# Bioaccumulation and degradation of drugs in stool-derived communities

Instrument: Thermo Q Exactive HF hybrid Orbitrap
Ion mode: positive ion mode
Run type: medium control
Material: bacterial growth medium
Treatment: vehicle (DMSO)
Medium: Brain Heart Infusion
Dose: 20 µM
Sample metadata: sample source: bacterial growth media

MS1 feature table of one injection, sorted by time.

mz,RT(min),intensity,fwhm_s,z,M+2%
317.1820,2.23,9.9e5,3,-,-
228.1232,2.23,6.5e5,2,-,-
470.2613,2.23,4.2e5,2,-,-
340.0475,2.23,4.1e5,2,-,-
219.0975,2.23,3.9e5,3,-,-
272.1242,2.23,3.8e5,2,-,-
499.0578,2.23,3.2e5,2,-,-
343.1878,2.24,3.0e6,2,1,-
713.0672,2.24,2.7e6,3,-,-
711.0704,2.24,2.5e6,2,-,-
63.5395,2.24,2.4e6,2,-,-
715.0644,2.24,2.3e6,2,1,55
709.0733,2.24,1.5e6,2,-,-
329.1499,2.24,1.2e6,2,-,-
474.2354,2.24,9.1e5,2,1,-
719.0586,2.24,5.5e5,2,-,-
334.1399,2.24,5.1e5,2,-,-
444.0575,2.24,3.9e5,2,-,-
707.0761,2.24,3.1e5,2,-,-
132.0657,2.25,2.5e6,2,-,-
146.0812,2.25,1.4e6,3,-,-
279.0978,2.25,1.1e6,2,-,-
226.1185,2.25,5.8e5,2,-,-
446.0540,2.25,4.3e5,2,-,-
136.0759,2.25,3.9e5,5,-,-
119.0898,2.25,3.5e5,26,-,-
338.0504,2.25,3.4e5,2,-,-
160.1081,2.25,2.7e6,2,-,-
202.0824,2.25,2.6e6,2,-,-
247.1079,2.25,2.0e6,2,-,-
375.1914,2.25,1.2e6,2,-,-
336.1920,2.25,1.1e6,4,-,-
185.0557,2.25,1.1e6,2,-,-
167.1180,2.25,4.9e5,2,-,-
213.0868,2.25,4.3e5,2,-,-
273.1918,2.26,2.1e6,2,-,-
255.2998,2.26,1.8e6,1,-,-
253.0301,2.26,1.8e6,1,-,-
157.1085,2.26,1.3e6,2,-,-
159.1242,2.26,1.2e6,2,-,-
288.1558,2.26,7.9e5,3,-,-
264.1449,2.26,7.1e5,2,-,-
237.1346,2.26,6.7e5,2,-,-
427.2073,2.26,6.4e5,2,-,-
496.2760,2.26,4.3e5,3,-,-
445.3018,2.26,3.9e5,3,-,-
141.1023,2.27,4.1e6,2,-,-
242.1864,2.27,3.9e6,2,-,-
216.0979,2.27,3.3e6,3,-,-
408.2243,2.27,2.4e6,2,-,-
210.1007,2.27,2.0e6,2,-,-
196.0970,2.27,1.8e6,2,-,-
287.1716,2.27,1.6e6,2,-,-
63.7904,2.27,1.5e6,2,-,-
490.2762,2.27,1.4e6,4,-,-
84.9117,2.27,1.4e6,3,-,-
235.1439,2.27,9.7e5,2,-,-
110.0716,2.27,7.7e5,2,-,-
371.1927,2.27,7.6e5,2,-,-
86.9090,2.27,7.3e5,2,-,-
130.0500,2.27,6.6e5,4,-,-
223.1076,2.27,5.8e5,2,-,-
354.1453,2.27,3.8e5,2,-,-
224.1396,2.27,3.8e5,2,-,-
260.1429,2.27,4.2e6,2,-,-
227.1392,2.27,3.3e6,2,-,-
84.0812,2.27,3.3e6,2,-,-
199.0715,2.27,1.1e6,3,-,-
417.2167,2.27,9.5e5,4,-,-
213.1598,2.27,8.1e5,1,-,-
189.1134,2.27,6.8e5,2,-,-
201.1235,2.27,6.6e5,2,-,-
489.2715,2.27,6.2e5,2,-,-
185.1650,2.27,5.4e5,2,-,-
712.4149,2.27,4.2e5,3,-,-
247.0594,2.28,3.6e6,2,-,-
591.2905,2.28,2.2e6,3,-,-
269.1262,2.28,2.0e6,2,-,-
477.2379,2.28,1.8e6,2,-,-
215.1391,2.28,1.6e6,2,-,-
515.1939,2.28,1.6e6,2,-,-
96.3099,2.28,1.2e6,2,-,-
272.1608,2.28,7.6e5,4,-,-
170.0599,2.28,7.2e5,1,-,-
601.3343,2.28,6.4e5,2,-,-
146.0601,2.28,4.0e6,2,-,-
210.1286,2.28,3.8e6,2,-,-
144.0809,2.28,2.7e6,2,-,-
145.1084,2.28,1.9e6,2,-,-
132.0810,2.28,1.7e6,2,-,-
206.0948,2.28,1.2e6,2,-,-
77.0393,2.28,1.1e6,1,-,-
297.1328,2.28,5.6e5,2,-,-
568.2528,2.28,4.5e5,3,-,-
167.0832,2.29,4.4e6,2,-,-
91.0546,2.29,2.9e6,2,-,-
159.0919,2.29,2.7e6,2,-,-
553.3351,2.29,2.4e6,5,-,-
93.0702,2.29,1.6e6,2,-,-
166.6872,2.29,1.6e6,2,-,-
315.1819,2.29,1.5e6,2,-,-
190.0862,2.29,1.4e6,2,-,-
207.1128,2.29,1.3e6,2,-,-
121.0779,2.29,1.3e6,2,-,-
192.0958,2.29,8.6e5,3,-,-
105.0701,2.29,7.1e5,2,-,-
102.0468,2.29,6.0e5,2,-,-
240.1454,2.29,6.0e5,3,-,-
457.1963,2.30,2.9e6,2,-,-
130.0652,2.30,2.1e6,3,-,-
146.1652,2.30,1.3e6,6,-,-
315.9306,2.30,8.7e5,2,-,-
60.4990,2.30,6.7e5,2,-,-
282.0487,2.30,4.1e6,3,-,-
112.8960,2.30,3.4e6,3,-,-
404.1349,2.30,2.1e6,3,-,-
244.0931,2.30,1.9e6,2,-,-
201.0888,2.30,1.5e6,4,-,-
112.0508,2.30,1.2e6,2,-,-
602.3664,2.30,9.8e5,2,-,-
114.8930,2.30,9.4e5,3,-,-
79.9902,2.30,7.7e5,2,-,-
211.1442,2.30,6.6e5,4,-,-
629.2458,2.30,5.6e5,3,-,-
302.5191,2.30,4.8e5,5,-,-
131.1180,2.31,4.4e6,2,-,-
206.8859,2.31,3.5e6,2,-,-
409.9209,2.31,3.4e6,2,-,-
252.0456,2.31,2.6e6,2,-,-
124.9228,2.31,2.5e6,2,-,-
433.2447,2.31,2.5e6,3,-,-
399.2603,2.31,2.3e6,3,1,-
114.0916,2.31,1.9e6,3,-,-
471.2010,2.31,1.6e6,2,-,-
437.2163,2.31,1.5e6,4,-,-
117.1024,2.31,1.5e6,2,-,-
292.8455,2.31,1.4e6,2,-,-
394.2087,2.31,1.4e6,1,-,-
331.1168,2.31,1.2e6,2,-,-
365.1932,2.31,9.6e5,3,-,-
208.8841,2.31,8.2e5,2,-,-
554.3372,2.31,6.9e5,5,-,-
488.0965,2.31,6.5e5,2,-,-
290.8473,2.32,4.2e6,3,-,-
427.2190,2.32,1.6e6,3,-,-
377.9345,2.32,1.5e6,2,-,-
302.1500,2.32,1.4e6,2,-,-
293.9731,2.32,1.4e6,2,-,-
379.0624,2.32,1.3e6,2,-,-
465.1749,2.32,1.3e6,2,-,-
345.1846,2.32,1.2e6,2,-,-
587.3194,2.32,7.9e5,2,-,-
403.1493,2.32,6.3e5,3,-,-
459.8982,2.32,1.7e6,2,-,-
301.0951,2.32,1.2e6,5,-,-
543.8593,2.32,1.1e6,2,-,-
265.1119,2.33,3.4e6,3,-,-
173.1286,2.33,2.9e6,2,-,-
469.1886,2.33,1.0e6,2,-,-
558.3133,2.33,6.4e5,3,-,-
75.0323,2.33,5.5e5,2,-,-
264.1108,2.33,5.1e5,3,-,-
242.1613,2.34,1.5e6,2,-,-
195.1607,2.34,1.4e6,2,-,-
524.3080,2.34,1.3e6,4,1,-
431.2324,2.34,1.0e6,5,-,-
305.0666,2.34,1.8e6,3,-,-
728.4074,2.34,7.9e5,2,-,-
391.2081,2.34,6.5e5,2,-,-
295.1655,2.35,2.3e6,4,-,-
196.0970,2.35,1.8e6,2,-,-
332.2183,2.35,1.7e6,3,-,-
300.0414,2.35,1.6e6,2,-,-
359.2291,2.35,8.2e5,2,-,-
171.1131,2.35,7.3e5,2,-,-
333.1214,2.35,4.5e5,2,-,-
74.0608,2.35,3.1e5,2,-,-
203.2232,2.36,4.3e6,3,-,-
330.1662,2.36,3.9e6,6,1,-
326.1479,2.36,2.4e6,3,-,-
550.7929,2.36,1.8e6,2,2,-
618.2597,2.36,1.7e6,2,-,-
230.1521,2.36,1.4e6,2,-,-
711.3605,2.36,1.4e6,2,-,-
360.1919,2.36,1.3e6,2,-,-
569.7706,2.36,8.5e5,2,-,-
803.4434,2.36,7.1e5,2,-,-
292.1656,2.36,7.1e5,2,-,-
277.0701,2.36,6.9e5,2,-,-
213.1235,2.36,6.0e5,3,-,-
84.0813,2.36,5.9e5,3,-,-
600.2464,2.36,5.6e5,2,-,-
104.1073,2.36,4.9e5,2,-,-
144.1019,2.36,3.2e6,2,-,-
233.0437,2.36,1.8e6,2,-,-
368.1224,2.36,1.4e6,3,-,-
588.3508,2.36,1.3e6,2,-,-
239.1139,2.36,1.3e6,2,-,-
631.3448,2.36,9.2e5,2,-,-
370.1742,2.36,7.9e5,7,-,-
397.1853,2.36,6.4e5,2,-,-
379.2079,2.36,4.9e5,2,-,-
463.2556,2.36,4.8e5,2,-,-
340.1636,2.37,4.1e6,2,1,-
360.1321,2.37,2.8e6,2,-,-
182.0813,2.37,2.8e6,2,-,-
212.1394,2.37,2.1e6,2,-,-
461.2608,2.37,1.8e6,3,-,-
270.1563,2.37,1.6e6,3,-,-
160.0971,2.37,1.5e6,2,-,-
132.5284,2.37,1.5e6,5,-,-
356.1584,2.37,1.5e6,2,-,-
131.6777,2.37,1.3e6,3,-,-
751.3664,2.37,6.7e5,2,-,-
115.0756,2.37,6.1e5,2,-,-
200.1646,2.37,5.8e5,2,-,-
689.4352,2.37,5.7e5,2,-,-
442.2659,2.37,5.0e5,2,-,-
209.1286,2.38,2.6e6,2,-,-
318.2026,2.38,1.9e6,2,-,-
839.4487,2.38,1.6e6,2,-,-
87.0939,2.38,1.4e6,2,-,-
358.1200,2.38,1.4e6,2,-,-
462.2639,2.38,9.8e5,1,-,-
102.0916,2.38,9.3e5,2,-,-
204.1232,2.38,9.3e5,2,-,-
479.2982,2.38,8.8e5,2,-,-
158.1178,2.38,8.3e5,2,-,-
403.2551,2.38,7.2e5,2,-,-
242.1137,2.38,6.4e5,2,-,-
102.0553,2.38,6.2e5,2,-,-
320.1637,2.38,4.4e6,1,-,-
275.1714,2.38,4.1e6,1,-,-
329.1822,2.38,3.7e6,2,-,-
326.2077,2.38,3.1e6,4,1,-
617.3295,2.38,1.7e6,2,-,-
591.2532,2.38,1.2e6,2,-,-
547.2978,2.38,1.1e6,3,-,-
249.1270,2.39,4.4e6,3,-,-
553.2983,2.39,3.6e6,2,1,-
104.0709,2.39,2.3e6,3,-,-
822.4425,2.39,1.1e6,2,-,-
118.4491,2.40,4.2e6,3,-,-
117.7255,2.40,3.2e6,3,-,-
257.1474,2.40,3.2e6,2,-,-
443.2862,2.40,3.1e6,2,-,-
462.3037,2.40,4.2e6,2,-,-
236.1624,2.40,1.7e6,1,-,-
821.4399,2.41,2.0e6,3,-,-
181.0971,2.41,2.7e6,4,-,-
405.2708,2.41,2.4e6,1,-,-
70.0656,2.41,2.4e6,2,-,-
97.0764,2.41,2.3e6,2,-,-
140.0683,2.41,2.0e6,4,-,-
652.3672,2.41,1.0e6,3,-,-
326.1480,2.42,3.2e6,2,-,-
292.1656,2.42,3.2e6,2,-,-
673.2961,2.42,2.8e6,2,-,-
300.1920,2.42,2.4e6,3,-,-
614.3065,2.42,1.7e6,5,-,-
527.3192,2.42,1.3e6,2,-,-
600.2466,2.43,3.5e6,2,-,-
805.3918,2.43,2.4e6,2,-,-
553.3351,2.43,2.0e6,4,-,-
224.1395,2.43,2.0e6,2,-,-
510.3298,2.43,1.6e6,2,-,-
389.2398,2.43,1.3e6,2,-,-
243.1090,2.43,1.2e6,4,-,-
610.3560,2.43,1.1e6,2,-,-
371.2292,2.43,8.6e5,2,-,-
747.3387,2.43,2.6e6,2,-,-
518.2650,2.43,1.6e6,2,-,-
814.4564,2.43,1.4e6,2,-,-
554.3331,2.43,1.4e6,2,-,-
383.2293,2.43,8.1e5,2,-,-
486.2928,2.43,7.3e5,2,-,-
353.0291,2.43,6.1e5,2,-,-
102.0553,2.44,4.0e6,2,-,-
151.0580,2.44,2.8e6,2,-,-
146.0813,2.44,2.1e6,2,-,-
276.1346,2.44,2.1e6,2,-,-
242.1137,2.44,2.0e6,2,-,-
417.2135,2.44,1.8e6,3,-,-
87.0267,2.44,1.5e6,2,-,-
254.1613,2.44,1.4e6,2,-,-
100.0760,2.44,1.4e6,3,-,-
61.0113,2.44,1.2e6,2,-,-
450.2446,2.44,1.2e6,3,-,-
151.0554,2.44,1.1e6,2,-,-
345.2134,2.44,9.6e5,3,-,-
401.2873,2.44,8.1e5,4,-,-
112.1033,2.44,6.7e5,2,-,-
199.1887,2.44,6.6e5,5,-,-
134.0313,2.44,5.7e5,2,-,-
303.1553,2.44,4.9e5,2,-,-
171.1129,2.44,4.2e5,2,-,-
279.1341,2.45,4.3e6,4,1,-
195.1607,2.45,3.3e6,2,-,-
796.3650,2.45,1.9e6,3,-,-
221.0921,2.45,1.7e6,3,-,-
141.0821,2.45,1.4e6,2,-,-
306.1473,2.45,1.3e6,3,-,-
314.2077,2.45,9.1e5,2,-,-
241.1547,2.45,7.7e5,3,-,-
217.1185,2.45,7.2e5,3,-,-
359.2292,2.45,6.9e5,4,-,-
382.2452,2.45,5.8e5,3,-,-
444.2819,2.45,5.0e5,3,-,-
370.1741,2.45,4.8e5,3,-,-
329.1280,2.45,4.1e5,2,-,-
159.0764,2.45,4.0e5,2,-,-
798.3682,2.45,3.5e5,2,-,-
675.4184,2.45,3.3e5,2,-,-
657.2477,2.45,3.1e5,2,-,-
157.0973,2.46,1.6e6,3,-,-
126.1028,2.46,1.1e6,2,-,-
102.1281,2.46,1.0e6,6,-,-
357.1769,2.46,9.6e5,4,-,-
300.2031,2.46,6.0e5,2,-,-
74.0605,2.46,5.8e5,4,-,-
364.1887,2.46,5.3e5,2,-,-
235.1191,2.46,5.3e5,3,-,-
185.0922,2.46,4.3e5,2,-,-
377.1921,2.46,4.1e5,2,-,-
456.2820,2.46,4.0e5,3,-,-
304.1506,2.46,4.0e5,3,-,-
371.2407,2.46,3.4e5,2,-,-
121.0844,2.46,3.4e5,3,-,-
72.4882,2.46,2.4e6,2,-,-
72.4895,2.46,1.2e6,2,-,-
155.0815,2.46,1.2e6,3,-,-
470.2977,2.46,1.1e6,5,-,-
163.0979,2.46,1.0e6,2,-,-
163.1023,2.46,7.1e5,2,-,-
72.5997,2.46,6.5e5,2,-,-
352.1868,2.46,6.4e5,4,-,-
201.1235,2.46,5.5e5,3,-,-
391.2083,2.46,5.3e5,3,-,-
350.1732,2.46,5.2e5,2,-,-
84.2664,2.46,4.8e5,2,-,-
229.1185,2.46,4.2e5,3,-,-
167.0817,2.46,4.0e5,3,-,-
295.1768,2.46,3.9e5,2,-,-
103.0546,2.46,3.8e5,3,-,-
132.1078,2.46,3.7e5,2,-,-
289.1179,2.46,3.7e5,2,-,-
163.3489,2.46,3.2e5,2,-,-
411.2604,2.47,3.9e6,3,1,-
378.2026,2.47,3.6e6,3,1,-
286.1762,2.47,3.4e6,3,1,-
330.2027,2.47,2.4e6,2,1,-
472.2769,2.47,2.1e6,2,-,-
270.1562,2.47,2.0e6,3,-,-
86.0605,2.47,1.7e6,3,-,-
274.1763,2.47,1.6e6,3,1,-
449.2397,2.47,1.6e6,3,-,-
373.2447,2.47,1.3e6,4,-,-
357.2134,2.47,1.2e6,3,1,-
698.4085,2.47,1.1e6,3,1,-
103.0869,2.47,1.1e6,2,-,-
84.0812,2.47,1.0e6,4,-,-
429.2710,2.47,9.8e5,5,-,-
289.1395,2.47,9.7e5,2,-,-
365.1923,2.47,9.1e5,3,-,-
326.7053,2.47,8.2e5,2,-,-
263.1715,2.47,6.9e5,2,-,-
198.1238,2.47,6.4e5,2,-,-
525.3038,2.47,5.5e5,2,-,-
254.1137,2.47,5.4e5,3,-,-
130.0500,2.47,4.2e5,3,-,-
723.4401,2.47,4.1e5,2,-,-
244.1295,2.47,4.1e5,2,-,-
316.1505,2.47,3.4e5,4,-,-
706.3230,2.47,3.2e5,2,-,-
130.0864,2.48,2.4e6,3,-,-
181.0972,2.48,2.2e6,3,1,-
245.1245,2.48,1.4e6,3,-,-
546.2928,2.48,1.4e6,3,1,-
187.1079,2.48,1.4e6,3,-,-
245.1499,2.48,1.4e6,2,-,-
367.1501,2.48,1.2e6,2,-,-
262.1188,2.48,1.2e6,2,-,-
218.1023,2.48,6.6e5,3,-,-
620.2734,2.48,6.2e5,2,-,-
226.0823,2.48,6.2e5,2,-,-
385.2081,2.48,4.5e5,3,-,-
176.0918,2.48,4.4e5,3,-,-
147.0895,2.48,4.2e5,2,-,-
488.2516,2.48,3.6e5,3,-,-
238.1075,2.48,3.2e5,2,-,-
686.3990,2.48,3.7e6,2,1,8
659.3403,2.48,3.4e6,3,1,7
681.3222,2.48,2.2e6,3,-,-
245.1609,2.48,2.2e6,2,-,-
780.3904,2.48,2.1e6,3,1,-
354.2003,2.48,1.4e6,2,-,-
310.1741,2.48,1.2e6,2,-,-
141.0659,2.48,8.8e5,3,-,-
183.1129,2.48,8.6e5,3,-,-
122.0636,2.48,8.3e5,2,-,-
